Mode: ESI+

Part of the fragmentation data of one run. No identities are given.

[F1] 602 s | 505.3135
DOMINANT (50-100%) at m/z 505.311.
MINOR (4-15%) at m/z 95.085 105.070 107.085 109.101 119.085 121.101 133.101 145.101 149.096.

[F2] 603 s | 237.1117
DOMINANT (50-100%) at m/z 209.117.
MAJOR (15-50%) at m/z 111.044 153.054 191.106 237.111.
MINOR (4-15%) at m/z 83.049 125.059 163.111 181.049 181.122.

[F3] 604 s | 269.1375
DOMINANT (50-100%) at m/z 209.117.
MAJOR (15-50%) at m/z 237.112.
MINOR (4-15%) at m/z 111.044 115.039 153.054 181.049 181.122 191.106 213.112.
TRACE (0-4%) at m/z 181.085.

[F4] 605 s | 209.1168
DOMINANT (50-100%) at m/z 209.117.
MAJOR (15-50%) at m/z 111.044 125.059 153.054 181.122 191.106.
MINOR (4-15%) at m/z 83.049 97.065 109.028 163.111.

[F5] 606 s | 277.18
DOMINANT (50-100%) at m/z 199.148 245.153.
MAJOR (15-50%) at m/z 143.085 157.101 171.117 203.106 203.126 217.158.
MINOR (4-15%) at m/z 145.101 221.100.

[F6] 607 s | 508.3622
DOMINANT (50-100%) at m/z 508.363.
MAJOR (15-50%) at m/z 311.257.
MINOR (4-15%) at m/z 81.070 95.085 107.085 109.101 119.085 121.101 219.210 237.221.

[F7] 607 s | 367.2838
DOMINANT (50-100%) at m/z 105.070 109.101 159.117 161.132 173.132 185.132 301.252 313.251 331.262.
MAJOR (15-50%) at m/z 119.085.

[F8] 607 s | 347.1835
DOMINANT (50-100%) at m/z 347.182.
MAJOR (15-50%) at m/z 107.085 315.158 315.195.
MINOR (4-15%) at m/z 81.070 93.070 109.101 121.101 159.116 329.210.

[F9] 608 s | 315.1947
DOMINANT (50-100%) at m/z 187.111 315.195.
MAJOR (15-50%) at m/z 229.195 269.190 297.184.
MINOR (4-15%) at m/z 173.096 173.132 199.112 213.127 227.143.

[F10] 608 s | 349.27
DOMINANT (50-100%) at m/z 81.070 95.085 107.085 109.101 119.085 121.101 145.101 159.116 257.153 317.174.

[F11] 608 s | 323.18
DOMINANT (50-100%) at m/z 263.164 291.158.
MAJOR (15-50%) at m/z 323.184.
MINOR (4-15%) at m/z 207.101 285.111.
TRACE (0-4%) at m/z 115.039 191.143.

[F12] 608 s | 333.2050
DOMINANT (50-100%) at m/z 333.208.
MAJOR (15-50%) at m/z 95.085 107.085 109.101 119.085 301.179 315.195.
MINOR (4-15%) at m/z 121.101 145.101 283.169.

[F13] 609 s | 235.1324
DOMINANT (50-100%) at m/z 217.122 235.133.
MAJOR (15-50%) at m/z 119.085 133.065 133.101 147.117 161.096 175.075 175.112 175.148.

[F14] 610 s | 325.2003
DOMINANT (50-100%) at m/z 209.117 237.112.
MAJOR (15-50%) at m/z 269.138.
MINOR (4-15%) at m/z 111.044 115.039 153.054 181.049 191.106 293.175.

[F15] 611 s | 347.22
DOMINANT (50-100%) at m/z 347.222.
MAJOR (15-50%) at m/z 93.070 95.085 107.085 109.101 119.085 133.101 157.101 315.157 315.195.

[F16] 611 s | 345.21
DOMINANT (50-100%) at m/z 107.085 119.085 271.169 285.184 313.179.
MAJOR (15-50%) at m/z 93.069 109.101 133.101 267.174 327.195.

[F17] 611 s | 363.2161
DOMINANT (50-100%) at m/z 81.070 95.085 107.085 157.101 331.189 363.217.
MAJOR (15-50%) at m/z 119.085 121.101 133.101 271.168.

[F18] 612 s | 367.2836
DOMINANT (50-100%) at m/z 85.101.
MAJOR (15-50%) at m/z 107.085 119.085 145.101 173.132 175.148 187.148 301.252 313.252 331.262.

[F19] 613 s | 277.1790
DOMINANT (50-100%) at m/z 161.096 189.091 245.153 277.179.
MAJOR (15-50%) at m/z 93.070 157.101 199.148 203.143 217.158 221.116.

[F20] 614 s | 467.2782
DOMINANT (50-100%) at m/z 467.279.
MAJOR (15-50%) at m/z 351.195 411.216.
MINOR (4-15%) at m/z 365.211 383.221 393.205.
TRACE (0-4%) at m/z 295.131 309.149 421.274 439.284.

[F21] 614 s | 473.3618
DOMINANT (50-100%) at m/z 473.362.
MAJOR (15-50%) at m/z 277.179.
MINOR (4-15%) at m/z 81.070 93.070 95.085 97.101 107.085 109.101 121.101 135.117.

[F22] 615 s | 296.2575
DOMINANT (50-100%) at m/z 81.070 141.127 153.127 279.231.
MAJOR (15-50%) at m/z 93.070 95.085 107.085 121.101 135.117 261.221.

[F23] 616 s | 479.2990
DOMINANT (50-100%) at m/z 109.101.
MAJOR (15-50%) at m/z 81.070 83.049 93.070 107.085 123.117 145.101 151.112 159.117 193.158.

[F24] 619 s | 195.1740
DOMINANT (50-100%) at m/z 195.174.
MAJOR (15-50%) at m/z 125.096.
MINOR (4-15%) at m/z 95.085 107.085 111.080 121.101 139.112.
TRACE (0-4%) at m/z 97.065 135.080 135.117.

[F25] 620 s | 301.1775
DOMINANT (50-100%) at m/z 301.177.
MINOR (4-15%) at m/z 95.085 109.101 119.085 145.101 157.101 241.158 269.152 283.168 283.204.

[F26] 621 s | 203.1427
DOMINANT (50-100%) at m/z 203.142.
MAJOR (15-50%) at m/z 185.132.
MINOR (4-15%) at m/z 157.101 170.108.
TRACE (0-4%) at m/z 119.085 143.085 159.116 161.096 161.132.

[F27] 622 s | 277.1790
DOMINANT (50-100%) at m/z 161.096 203.106 221.117.
MAJOR (15-50%) at m/z 151.112 165.054 175.112 179.107 277.179.
MINOR (4-15%) at m/z 219.138 236.173.

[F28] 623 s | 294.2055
DOMINANT (50-100%) at m/z 221.117.
MAJOR (15-50%) at m/z 161.096 165.054 203.106.
MINOR (4-15%) at m/z 175.112 179.106 234.159 234.185 277.179.

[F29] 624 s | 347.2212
DOMINANT (50-100%) at m/z 347.220.
MAJOR (15-50%) at m/z 81.070 95.085 107.085 133.101 145.101 159.117 174.128 297.184 315.194.

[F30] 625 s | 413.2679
DOMINANT (50-100%) at m/z 81.070 95.085 105.070 107.085 109.101 119.085 121.101 133.101 135.080 145.101.

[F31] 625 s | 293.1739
DOMINANT (50-100%) at m/z 237.112 293.174.
MAJOR (15-50%) at m/z 181.049 209.117.
MINOR (4-15%) at m/z 111.044 153.054 191.106 195.101 219.101 251.127.

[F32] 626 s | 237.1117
DOMINANT (50-100%) at m/z 181.049 209.117 237.110.
MAJOR (15-50%) at m/z 85.029 109.101 111.044 121.101 153.054 191.106 219.138.

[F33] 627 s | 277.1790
DOMINANT (50-100%) at m/z 235.169 277.179.
MAJOR (15-50%) at m/z 179.106.
MINOR (4-15%) at m/z 107.086 121.101 161.096 203.106 217.159 221.116 245.154.

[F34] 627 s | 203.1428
DOMINANT (50-100%) at m/z 203.143.
MAJOR (15-50%) at m/z 185.132.
MINOR (4-15%) at m/z 157.101 161.096 170.109.
TRACE (0-4%) at m/z 119.085 133.101 143.085 145.101 161.132.

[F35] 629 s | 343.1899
DOMINANT (50-100%) at m/z 129.054 241.122 311.163.
MAJOR (15-50%) at m/z 101.060.
MINOR (4-15%) at m/z 105.033 163.075 343.189.
TRACE (0-4%) at m/z 133.101.

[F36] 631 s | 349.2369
DOMINANT (50-100%) at m/z 349.238.
MAJOR (15-50%) at m/z 95.085 107.085 109.101 119.085 133.101 135.080 145.101 317.210 331.226.

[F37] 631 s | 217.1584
DOMINANT (50-100%) at m/z 217.158.
MAJOR (15-50%) at m/z 199.148.
MINOR (4-15%) at m/z 133.101 157.101 171.116 175.148 184.124.
TRACE (0-4%) at m/z 143.085 159.116 175.112.

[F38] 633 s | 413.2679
DOMINANT (50-100%) at m/z 83.049 109.101 139.039 247.132.
MAJOR (15-50%) at m/z 83.013 111.044 125.096 173.132 201.127 219.137.

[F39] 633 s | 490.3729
DOMINANT (50-100%) at m/z 104.107 490.373.
MAJOR (15-50%) at m/z 132.102.
TRACE (0-4%) at m/z 86.096.

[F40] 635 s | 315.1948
DOMINANT (50-100%) at m/z 315.194.
MAJOR (15-50%) at m/z 95.085 121.101 133.101 145.101 157.101 171.117 255.173 283.169 297.183.

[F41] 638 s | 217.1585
DOMINANT (50-100%) at m/z 217.158.
MAJOR (15-50%) at m/z 171.117 199.148.
MINOR (4-15%) at m/z 133.101 157.101 161.096.
TRACE (0-4%) at m/z 143.085 159.116 170.108 175.148.

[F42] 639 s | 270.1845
DOMINANT (50-100%) at m/z 229.235.
MAJOR (15-50%) at m/z 214.159 228.232 270.187.
MINOR (4-15%) at m/z 88.076.
TRACE (0-4%) at m/z 212.143.

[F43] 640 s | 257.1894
DOMINANT (50-100%) at m/z 131.085 173.132 257.189.
MAJOR (15-50%) at m/z 105.070 123.080 133.101 135.117 145.101 161.132 215.179.

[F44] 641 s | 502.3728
DOMINANT (50-100%) at m/z 89.060 121.065 133.086 165.091.
MAJOR (15-50%) at m/z 85.101 177.112 247.205 291.231 359.206 485.347.

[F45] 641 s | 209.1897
DOMINANT (50-100%) at m/z 209.190.
MAJOR (15-50%) at m/z 85.101 95.085 111.080 113.096.
MINOR (4-15%) at m/z 81.070 93.070 107.085 121.101 139.112.

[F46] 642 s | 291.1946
DOMINANT (50-100%) at m/z 147.044 179.070 203.106.
MAJOR (15-50%) at m/z 235.132 259.169.
MINOR (4-15%) at m/z 291.195.

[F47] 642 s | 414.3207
DOMINANT (50-100%) at m/z 89.060 121.065 271.153.
MAJOR (15-50%) at m/z 85.101 133.086 165.091 297.297.
MINOR (4-15%) at m/z 93.070 99.044 209.116.

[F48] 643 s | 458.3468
DOMINANT (50-100%) at m/z 89.060 121.065 133.086 165.091 315.179.
MAJOR (15-50%) at m/z 85.101 93.070 209.116 291.232 441.319.

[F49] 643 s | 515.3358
DOMINANT (50-100%) at m/z 459.273 515.338.
MAJOR (15-50%) at m/z 367.190 423.252 441.263.
MINOR (4-15%) at m/z 339.195 357.205 397.272 403.211 497.326.

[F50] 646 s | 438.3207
DOMINANT (50-100%) at m/z 402.300 420.310 438.321.
MAJOR (15-50%) at m/z 81.070 95.085 227.200 283.241 318.279 343.263 378.299.

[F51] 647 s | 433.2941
DOMINANT (50-100%) at m/z 143.070.
MAJOR (15-50%) at m/z 81.070 83.049 95.085 125.059 133.101.
MINOR (4-15%) at m/z 97.065 119.086 121.101 135.117.

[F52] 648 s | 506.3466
DOMINANT (50-100%) at m/z 167.106 213.112 331.190 387.253 405.263 471.310.
MAJOR (15-50%) at m/z 165.091 195.101 349.200 489.320.

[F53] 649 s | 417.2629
DOMINANT (50-100%) at m/z 175.112 417.263.
MAJOR (15-50%) at m/z 149.096 189.127 285.220.
MINOR (4-15%) at m/z 107.085 115.039 121.101 131.085 161.096.

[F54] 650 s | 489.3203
DOMINANT (50-100%) at m/z 349.200 489.324.
MAJOR (15-50%) at m/z 107.085 149.096 209.117 213.111 289.180 331.191 387.254 433.257.

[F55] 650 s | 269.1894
DOMINANT (50-100%) at m/z 269.189.
MAJOR (15-50%) at m/z 95.085.
MINOR (4-15%) at m/z 81.070 107.086 121.101 133.101 147.080 175.112 213.127 228.231.

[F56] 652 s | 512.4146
DOMINANT (50-100%) at m/z 89.060 133.086.
MAJOR (15-50%) at m/z 85.101 177.112 495.388.
MINOR (4-15%) at m/z 107.085 117.091 257.247 327.200 447.347.

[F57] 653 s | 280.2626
DOMINANT (50-100%) at m/z 81.070 95.085 109.101 245.226 263.236 280.263.
MAJOR (15-50%) at m/z 83.086 97.101 123.117 133.101.

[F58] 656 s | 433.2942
DOMINANT (50-100%) at m/z 143.070.
MAJOR (15-50%) at m/z 83.049 97.065 125.060.
MINOR (4-15%) at m/z 81.070 93.070 95.085 119.085 135.117 175.148.

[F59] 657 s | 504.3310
DOMINANT (50-100%) at m/z 263.164.
MAJOR (15-50%) at m/z 225.148 245.153 263.128 347.186.
MINOR (4-15%) at m/z 311.164 329.174 343.227 431.241 487.303.

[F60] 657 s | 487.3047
DOMINANT (50-100%) at m/z 109.101 117.054 263.164.
MAJOR (15-50%) at m/z 81.070 95.086 97.101 107.086 123.117 133.101 225.147.
